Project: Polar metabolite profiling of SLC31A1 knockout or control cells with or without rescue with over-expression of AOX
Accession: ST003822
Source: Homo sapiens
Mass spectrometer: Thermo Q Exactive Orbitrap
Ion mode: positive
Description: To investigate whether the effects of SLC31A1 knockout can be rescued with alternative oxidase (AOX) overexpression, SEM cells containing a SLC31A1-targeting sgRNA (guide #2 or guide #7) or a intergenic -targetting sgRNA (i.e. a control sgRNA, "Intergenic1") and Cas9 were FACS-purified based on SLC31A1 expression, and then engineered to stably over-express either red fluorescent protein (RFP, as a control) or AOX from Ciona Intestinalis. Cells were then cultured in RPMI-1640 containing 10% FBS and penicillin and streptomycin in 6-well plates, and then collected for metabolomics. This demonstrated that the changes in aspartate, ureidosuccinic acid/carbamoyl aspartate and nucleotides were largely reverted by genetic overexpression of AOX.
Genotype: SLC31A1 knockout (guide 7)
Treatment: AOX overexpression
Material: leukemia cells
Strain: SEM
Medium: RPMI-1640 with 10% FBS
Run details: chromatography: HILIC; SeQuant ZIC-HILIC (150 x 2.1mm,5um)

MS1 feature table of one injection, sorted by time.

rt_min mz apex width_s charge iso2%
11.95 357.042 1.8e5 25 - -
11.95 322.992 1.2e5 15 - -
11.95 710.359 1.1e5 31 - -
11.95 993.703 1.0e5 35 - -
11.95 828.420 1.0e5 23 - -
11.95 585.128 8.1e4 17 - -
11.95 427.107 6.3e4 58 - -
11.95 830.587 6.1e4 14 - -
11.95 618.146 5.1e4 49 - -
11.95 646.143 4.2e4 35 - -
11.95 621.565 4.0e4 14 - -
11.95 515.102 3.2e4 89 - -
11.95 212.103 3.0e4 32 - -
11.95 318.052 2.9e4 15 - -
11.95 373.016 2.9e4 12 - -
11.95 124.041 2.8e4 15 - -
11.95 160.133 2.8e4 271 - -
11.98 710.216 1.7e5 35 - -
11.98 362.082 1.6e5 14 - -
11.98 398.994 1.0e5 17 - -
11.98 341.002 8.3e4 17 - -
11.98 529.082 6.2e4 34 - -
11.98 474.097 6.1e4 15 - -
11.98 269.029 4.7e4 31 - -
11.98 607.111 4.5e4 40 - -
11.98 266.051 4.2e4 8 - -
11.98 429.063 3.9e4 46 - -
11.98 335.060 3.9e4 31 - -
11.98 400.969 3.7e4 17 - -
11.98 345.049 3.3e4 15 - -
11.98 154.050 2.4e4 14 - -
12.00 828.086 1.4e5 29 - -
12.00 461.104 7.4e4 12 - -
12.00 993.301 6.7e4 31 - -
12.00 159.186 5.8e4 249 - -
12.00 292.988 5.0e4 12 - -
12.00 384.966 4.6e4 11 - -
12.00 371.059 4.0e4 95 - -
12.00 567.115 3.7e4 74 - -
12.00 184.105 3.6e4 15 - -
12.00 175.181 3.3e4 77 - -
12.00 618.319 3.3e4 25 - -
12.00 523.129 3.2e4 29 - -
12.00 521.075 3.1e4 94 - -
12.00 460.203 2.7e4 185 - -
12.00 420.085 2.3e4 29 - -
12.03 488.124 1.4e5 83 1 -
12.03 606.083 9.1e4 14 - -
12.03 493.080 7.4e4 57 - -
12.03 516.120 7.1e4 94 - -
12.03 994.104 5.5e4 28 - -
12.03 493.058 3.1e4 35 - -
12.03 186.112 2.8e4 58 - -
12.05 406.097 1.1e5 21 - -
12.05 827.919 9.7e4 34 - -
12.05 337.135 9.4e4 28 - -
12.05 993.502 8.6e4 35 - -
12.05 286.139 5.7e4 123 - -
12.05 383.060 3.1e4 52 - -
12.05 536.007 2.6e4 9 - -
12.08 320.060 1.5e5 17 - -
12.08 208.045 7.1e4 21 - -
12.08 493.095 2.7e4 38 - -
12.10 483.991 1.2e5 20 - -
12.10 342.042 5.8e4 25 - -
12.10 445.977 2.7e4 282 - -
12.10 132.102 2.7e4 168 - -
12.10 174.113 2.5e4 72 - -
12.10 427.025 2.4e4 6 - -
12.13 400.088 2.9e5 14 1 -
12.13 463.071 1.8e5 18 1 -
12.13 399.091 7.6e4 15 - -
12.13 382.077 6.9e4 15 - -
12.13 405.043 6.5e4 18 - -
12.13 468.097 5.6e4 66 - -
12.13 827.752 4.2e4 29 - -
12.13 828.754 3.7e4 34 - -
12.13 508.129 3.5e4 32 - -
12.13 473.053 2.8e4 89 - -
12.15 709.786 1.8e5 37 - -
12.15 485.053 1.7e5 17 1 -
12.15 306.093 1.1e5 12 - -
12.15 458.114 6.3e4 83 - -
12.15 505.959 4.8e4 17 - -
12.15 397.097 3.7e4 31 - -
12.15 500.125 3.6e4 38 - -
12.15 519.097 3.1e4 74 - -
12.15 618.194 2.4e4 8 - -
12.18 539.117 6.7e4 17 1 -
12.18 328.074 5.1e4 12 - -
12.18 191.139 4.3e4 51 - -
12.18 168.085 2.7e4 178 - -
12.18 351.055 2.6e4 8 - -
12.18 237.170 2.5e4 28 - -
12.21 321.044 4.3e4 41 - -
12.21 409.058 3.4e4 31 - -
12.21 732.179 3.3e4 35 - -
12.21 501.028 3.2e4 11 - -
12.23 423.016 5.8e4 15 - -
12.23 710.502 4.6e4 52 - -
